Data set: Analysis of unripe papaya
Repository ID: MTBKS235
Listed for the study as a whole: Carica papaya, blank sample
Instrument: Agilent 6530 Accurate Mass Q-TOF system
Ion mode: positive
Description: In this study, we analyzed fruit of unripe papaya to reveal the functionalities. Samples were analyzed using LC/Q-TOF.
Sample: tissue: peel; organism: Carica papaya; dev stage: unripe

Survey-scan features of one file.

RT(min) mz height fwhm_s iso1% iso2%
30.82 231.196 2.0e3 3 - -
30.82 289.195 1.2e3 4 - -
30.85 230.247 1.5e3 8 - -
30.86 401.287 1.5e3 6 - -
30.88 328.081 2.0e3 6 - -
30.88 218.210 1.4e3 17 - -
30.89 228.195 1.7e3 15 - -
30.89 274.273 1.4e3 6 - -
30.89 498.398 2.5e3 25 39 -
30.89 158.153 1.3e3 35 - -
30.90 163.130 1.7e3 7 - -
30.90 924.014 2.2e3 22 - -
30.90 182.968 1.4e3 1 - -
30.92 228.199 1.5e3 3 - -
30.93 542.428 1.4e3 6 - -
30.94 354.312 1.2e3 3 - -
30.94 185.096 1.6e3 2 - -
30.94 239.129 3.0e3 47 - -
30.97 228.194 1.3e3 2 - -
30.98 336.285 3.0e3 4 - -
31.00 313.234 1.8e3 7 - -
31.00 228.197 1.7e3 6 - -
31.00 336.292 1.6e3 3 - -
31.01 158.965 1.8e3 4 - -
31.01 441.362 1.6e3 10 - -
31.03 102.089 1.4e3 6 - -
31.03 748.038 1.4e3 21 - -
31.04 616.462 1.6e3 35 - -
31.04 292.263 1.5e3 3 - -
31.04 248.231 1.8e3 7 - -
31.05 694.140 1.5e3 3 - -
31.05 379.304 1.3e3 6 - -
31.05 274.272 1.2e3 6 - -
31.06 327.077 1.7e3 14 - -
31.07 269.208 2.1e3 8 - -
31.07 185.096 1.7e3 17 - -
31.08 454.373 3.0e3 28 - -
31.08 107.071 1.3e3 8 - -
31.09 163.130 1.6e3 12 - -
31.09 182.968 1.3e3 8 - -
31.11 228.199 1.6e3 2 - -
31.12 228.196 1.7e3 4 - -
31.12 230.246 1.5e3 3 - -
31.15 441.360 1.2e3 14 - -
31.16 182.967 1.4e3 3 - -
31.17 408.308 1.5e3 20 - -
31.19 748.038 1.3e3 13 - -
31.20 230.247 1.4e3 6 - -
31.22 411.351 1.2e3 18 - -
31.23 228.195 1.7e3 6 - -
31.23 182.963 1.8e3 2 - -
31.24 274.272 1.6e3 7 - -
31.25 261.241 1.2e3 2 - -
31.26 308.276 2.4e3 2 - -
31.27 308.279 2.1e3 33 - -
31.28 228.198 1.5e3 1 - -
31.28 182.967 1.4e3 5 - -
31.32 228.195 1.7e3 4 - -
31.33 158.081 1.8e3 64 - -
31.33 182.964 1.3e3 2 - -
31.34 274.272 1.3e3 3 - -
31.35 349.294 1.6e3 15 - -
31.38 305.271 1.9e3 5 - -
31.38 247.229 1.6e3 2 - -
31.38 366.320 2.7e3 23 - -
31.40 924.014 2.2e3 21 - -
31.40 305.268 1.7e3 2 - -
31.41 748.036 1.3e3 8 - -
31.42 333.334 1.7e3 7 - -
31.44 218.211 1.2e3 2 - -
31.44 274.272 1.4e3 1 - -
31.46 285.333 2.5e3 10 - -
31.46 305.270 2.0e3 9 - -
31.47 441.358 1.2e3 12 - -
31.47 410.347 1.7e3 16 - -
31.48 349.292 1.4e3 7 - -
31.48 185.095 1.5e3 8 - -
31.49 182.968 1.3e3 5 - -
31.50 644.493 1.4e3 13 - -
31.51 185.095 1.6e3 2 - -
31.51 158.965 1.4e3 4 - -
31.53 644.493 1.6e3 6 - -
31.53 182.964 1.5e3 6 - -
31.55 228.196 2.0e3 21 - -
31.55 295.227 1.9e3 3 - -
31.56 228.199 1.7e3 2 - -
31.57 295.224 1.8e3 3 - -
31.57 305.270 1.9e3 10 - -
31.57 158.083 1.6e3 2 - -
31.57 158.153 1.3e3 12 - -
31.58 193.144 1.3e3 8 - -
31.59 182.967 1.7e3 3 - -
31.60 185.097 1.7e3 6 - -
31.60 716.435 1.2e3 4 - -
31.61 278.268 1.3e3 12 - -
31.62 247.226 1.8e3 8 - -
31.63 185.095 2.0e3 4 - -
31.64 366.321 1.8e3 14 - -
31.64 278.268 1.6e3 18 - -
31.65 247.228 1.3e3 17 - -
31.65 158.966 1.3e3 13 - -
31.65 694.142 1.5e3 8 - -
31.66 694.134 1.3e3 3 - -
31.66 600.467 2.0e3 30 - -
31.67 408.309 1.6e3 9 - -
31.67 644.493 1.2e3 9 - -
31.68 230.247 2.0e3 20 - -
31.68 274.272 1.5e3 9 - -
31.69 228.194 1.6e3 4 - -
31.70 672.407 1.2e3 5 - -
31.70 182.963 1.3e3 3 - -
31.71 182.967 1.4e3 4 - -
31.72 616.463 1.6e3 87 - -
31.73 278.271 1.5e3 1 - -
31.73 335.277 1.3e3 11 - -
31.73 163.131 2.3e3 38 - -
31.73 158.083 1.4e3 2 - -
31.75 239.126 2.5e3 2 - -
31.75 694.140 1.5e3 7 - -
31.76 410.347 1.3e3 7 - -
31.77 228.197 2.0e3 6 - -
31.77 274.275 1.8e3 2 - -
31.77 185.095 2.2e3 12 - -
31.77 122.964 1.2e3 17 - -
31.79 924.014 2.2e3 21 - -
31.80 277.182 1.2e3 3 - -
31.81 360.372 1.4e3 6 - -
31.82 748.036 1.4e3 21 - -
31.82 556.441 2.5e3 34 - -
31.83 230.249 1.5e3 5 - -
31.83 305.269 1.2e3 6 - -
31.84 277.179 1.2e3 3 - -
31.84 308.280 1.4e3 8 - -
31.86 335.274 1.4e3 1 - -
31.87 924.014 2.3e3 21 - -
31.87 304.298 1.4e3 10 - -
31.88 512.413 1.8e3 8 - -
31.90 572.438 1.7e3 7 - -
31.90 314.341 1.6e3 7 - -
31.91 158.081 1.9e3 16 - -
31.91 193.143 1.3e3 6 - -
31.91 694.140 1.6e3 21 - -
31.92 228.195 2.0e3 10 - -
31.92 163.129 1.6e3 6 - -
31.92 748.037 1.5e3 13 - -
31.93 228.193 1.7e3 2 - -
31.93 182.965 1.4e3 8 - -
31.93 247.227 1.3e3 9 - -
31.96 185.096 1.8e3 3 - -
31.96 158.966 1.5e3 13 - -
31.97 528.410 2.1e3 22 38 -
31.97 228.198 1.9e3 1 - -
31.97 291.252 1.2e3 10 - -
31.97 366.318 1.3e3 17 - -
31.97 218.210 1.2e3 10 - -
31.98 304.300 1.3e3 3 - -
32.00 122.964 1.3e3 10 - -
32.00 158.152 1.3e3 31 - -
32.01 343.157 1.8e3 5 - -
32.01 410.344 1.2e3 6 - -
32.01 228.196 2.1e3 14 - -
32.02 335.275 1.2e3 3 - -
32.03 308.278 1.6e3 10 - -
32.03 274.273 1.4e3 8 - -
32.03 259.190 2.2e3 6 - -
32.04 600.469 1.2e3 3 - -
32.04 102.091 1.2e3 3 - -
32.04 185.096 1.7e3 6 - -
32.06 468.392 1.3e3 1 - -
32.07 408.308 1.7e3 21 - -
32.08 335.275 1.2e3 2 - -
32.09 218.211 1.3e3 7 - -
32.11 748.037 1.4e3 8 - -
32.11 247.227 1.4e3 4 - -
32.11 274.271 1.4e3 3 - -
32.11 182.966 1.3e3 1 - -
32.11 274.275 1.2e3 3 - -
32.12 371.101 1.8e3 7 - -
32.12 297.081 1.7e3 5 - -
32.12 389.110 1.4e3 5 - -
32.13 291.254 1.3e3 8 - -
32.13 512.414 2.7e3 33 - -
32.13 261.239 1.7e3 1 - -
32.14 158.964 1.5e3 6 - -
32.15 360.183 1.5e3 4 - -
32.15 343.154 2.7e3 8 - -
32.15 365.136 1.8e3 7 - -
32.17 185.095 2.0e3 3 - -
32.17 163.130 1.9e3 26 - -
32.18 261.241 1.6e3 23 - -
32.19 102.089 1.4e3 13 - -
32.22 230.247 2.0e3 37 - -
32.23 410.347 1.2e3 27 - -
32.24 182.963 1.4e3 13 - -
32.24 158.965 1.4e3 6 - -
32.25 408.309 1.8e3 6 - -
32.26 247.230 1.4e3 4 - -
32.26 335.279 1.3e3 13 - -
32.27 247.226 1.2e3 5 - -
32.28 218.210 1.5e3 8 - -
